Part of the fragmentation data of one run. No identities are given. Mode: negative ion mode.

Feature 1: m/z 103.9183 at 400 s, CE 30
[59.0120]=0.034 [72.9913]=0.107 [74.0227]=0.015 [74.0552]=0.008 [75.0068]=0.099 [87.9235]=0.019 [103.9183]=1.000

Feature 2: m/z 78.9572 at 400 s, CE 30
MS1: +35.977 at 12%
[63.9606]=0.031 [69.1201]=0.018 [78.9572]=1.000

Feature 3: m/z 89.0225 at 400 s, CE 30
[59.0121]=0.015 [60.9913]=0.520 [71.0119]=0.031 [87.0069]=0.024 [89.0225]=1.000

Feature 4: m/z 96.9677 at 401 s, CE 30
[78.9572]=1.000 [96.9678]=0.181

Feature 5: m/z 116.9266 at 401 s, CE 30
[59.0122]=0.017 [72.0072]=0.019 [73.0277]=0.417 [74.0230]=0.030 [74.0310]=0.016 [99.0069]=0.039 [99.9239]=0.142 [100.9241]=0.015 [116.9266]=1.000

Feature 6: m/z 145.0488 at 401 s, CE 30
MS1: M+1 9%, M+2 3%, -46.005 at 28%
[59.0119]=0.357 [83.0484]=0.970 [99.0795]=0.352 [101.0590]=1.000 [102.0328]=0.487 [102.0540]=0.344 [102.0611]=0.137 [115.9192]=0.115 [128.0332]=0.110 [145.0488]=0.717

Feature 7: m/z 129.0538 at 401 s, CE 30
[57.0328]=0.048 [58.0279]=0.088 [59.0120]=0.051 [61.9866]=0.389 [71.0296]=0.043 [85.0277]=1.000 [85.0637]=0.045 [86.0307]=0.038 [86.0594]=0.345 [88.0386]=0.783 [101.0229]=0.314 [111.0438]=0.043 [112.0383]=0.276 [129.0531]=0.136

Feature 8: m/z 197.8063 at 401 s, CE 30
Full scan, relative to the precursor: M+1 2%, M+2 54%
[61.9865]=0.025 [103.9184]=0.129 [122.8922]=0.047 [123.9002]=0.025 [141.9106]=0.067 [160.8403]=0.335 [162.8373]=0.863 [169.9057]=0.032 [197.8064]=1.000

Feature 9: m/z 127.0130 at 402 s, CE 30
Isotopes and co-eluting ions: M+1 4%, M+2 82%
[78.9363]=0.037 [82.0279]=0.269 [83.0119]=0.042 [83.0483]=0.058 [84.0435]=0.086 [85.0277]=0.060 [86.0226]=0.052 [99.0062]=0.043 [127.0129]=1.000

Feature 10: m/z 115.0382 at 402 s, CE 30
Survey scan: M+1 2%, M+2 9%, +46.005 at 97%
[59.0121]=0.720 [70.0766]=0.132 [71.0118]=0.077 [71.0484]=0.688 [72.0437]=0.572 [74.0230]=1.000 [74.8809]=0.074 [75.8969]=0.077 [88.0386]=0.833 [97.0276]=0.099 [97.9293]=0.291 [98.0229]=0.898 [99.9239]=0.960 [115.0384]=0.608

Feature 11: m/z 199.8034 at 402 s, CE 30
[61.9864]=0.027 [88.9863]=0.046 [99.9238]=0.013 [103.9183]=0.110 [110.9680]=0.106 [139.1113]=0.046 [143.9076]=0.037 [155.8949]=0.013 [156.1004]=0.026 [162.8374]=0.662 [163.8376]=0.015 [164.8344]=0.588 [183.1013]=0.036 [199.8034]=1.000

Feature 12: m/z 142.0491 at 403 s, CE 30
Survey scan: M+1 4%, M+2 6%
[99.0431]=0.061 [100.0386]=0.070 [114.0543]=0.101 [142.0492]=1.000

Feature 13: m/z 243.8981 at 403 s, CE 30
[61.9866]=1.000 [124.8890]=0.084 [197.9048]=0.402 [243.8980]=0.400

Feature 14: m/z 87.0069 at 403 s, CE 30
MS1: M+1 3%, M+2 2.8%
[54.0403]=0.015 [59.0122]=0.020 [67.0633]=0.017 [71.9292]=0.024 [87.0069]=1.000

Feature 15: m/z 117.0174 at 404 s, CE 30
[59.0121]=0.046 [71.0484]=0.041 [72.0071]=0.046 [73.0277]=1.000 [74.0229]=0.066 [74.0310]=0.032 [99.0069]=0.069 [99.9239]=0.306 [100.9242]=0.040 [117.0174]=0.216

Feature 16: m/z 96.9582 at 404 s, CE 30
[78.9572]=1.000 [96.9582]=0.407

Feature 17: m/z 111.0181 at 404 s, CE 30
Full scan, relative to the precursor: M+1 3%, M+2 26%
[59.0120]=0.007 [67.0171]=0.008 [68.0123]=0.014 [83.0117]=0.011 [83.0485]=0.010 [111.0181]=1.000

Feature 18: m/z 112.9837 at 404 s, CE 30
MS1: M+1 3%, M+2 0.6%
[57.0327]=0.028 [68.9938]=1.000 [69.0329]=0.229 [71.0120]=0.027 [72.0072]=0.032 [85.0276]=0.223 [86.0230]=0.023 [112.9837]=0.036

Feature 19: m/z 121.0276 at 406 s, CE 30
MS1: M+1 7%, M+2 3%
[66.0330]=0.008 [93.0325]=0.008 [94.0280]=0.157 [108.0197]=0.012 [121.0276]=1.000

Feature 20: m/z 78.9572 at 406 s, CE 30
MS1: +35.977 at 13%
[63.9606]=0.030 [69.0185]=0.024 [69.0223]=0.008 [78.9572]=1.000

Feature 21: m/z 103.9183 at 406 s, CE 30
[59.0119]=0.046 [72.9913]=0.107 [75.0069]=0.118 [77.0220]=0.009 [87.9235]=0.039 [103.9183]=1.000

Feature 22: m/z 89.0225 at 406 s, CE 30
[59.0122]=0.020 [60.9913]=0.621 [71.0121]=0.030 [87.0070]=0.027 [89.0225]=1.000

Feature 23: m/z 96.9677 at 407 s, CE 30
[78.9572]=1.000 [96.9678]=0.172

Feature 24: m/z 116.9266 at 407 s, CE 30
[59.0121]=0.019 [71.0483]=0.013 [72.0072]=0.016 [73.0277]=0.389 [74.0229]=0.027 [74.0309]=0.013 [99.0069]=0.040 [99.9239]=0.154 [100.9241]=0.015 [116.9266]=1.000

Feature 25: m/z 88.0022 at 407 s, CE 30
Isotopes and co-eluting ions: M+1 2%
[59.0120]=0.020 [60.9913]=1.000

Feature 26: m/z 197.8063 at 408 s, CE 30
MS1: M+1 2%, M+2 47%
[61.9867]=0.028 [103.9183]=0.131 [122.8921]=0.038 [123.9002]=0.028 [141.9106]=0.067 [160.8403]=0.295 [162.8373]=0.823 [169.9052]=0.031 [197.8063]=1.000

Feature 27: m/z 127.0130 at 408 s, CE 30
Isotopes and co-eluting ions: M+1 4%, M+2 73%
[66.8966]=0.051 [69.8830]=0.080 [82.0279]=0.241 [83.0487]=0.051 [84.0438]=0.091 [85.0278]=0.055 [127.0129]=1.000

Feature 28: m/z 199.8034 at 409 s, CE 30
[61.9864]=0.028 [88.9861]=0.060 [103.9182]=0.111 [110.9681]=0.103 [124.8895]=0.027 [125.8970]=0.030 [139.1111]=0.036 [143.9075]=0.042 [156.1013]=0.034 [162.8373]=0.660 [164.8343]=0.558 [199.8034]=1.000

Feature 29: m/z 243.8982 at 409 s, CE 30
[61.9866]=1.000 [124.8894]=0.070 [197.9048]=0.389 [243.8978]=0.410

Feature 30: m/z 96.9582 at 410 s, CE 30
[78.9572]=1.000 [96.9582]=0.382

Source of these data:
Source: Homo sapiens
Study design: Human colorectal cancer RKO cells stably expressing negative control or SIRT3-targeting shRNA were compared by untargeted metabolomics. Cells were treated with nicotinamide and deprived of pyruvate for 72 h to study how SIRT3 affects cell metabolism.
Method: negative mode, HSS T3 reversed phase
Genotype: wild type (negative control shRNA)
Treatment: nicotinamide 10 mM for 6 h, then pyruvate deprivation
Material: colorectal cancer cells
Strain: RKO
Time: 72 h pyruvate deprivation
Title: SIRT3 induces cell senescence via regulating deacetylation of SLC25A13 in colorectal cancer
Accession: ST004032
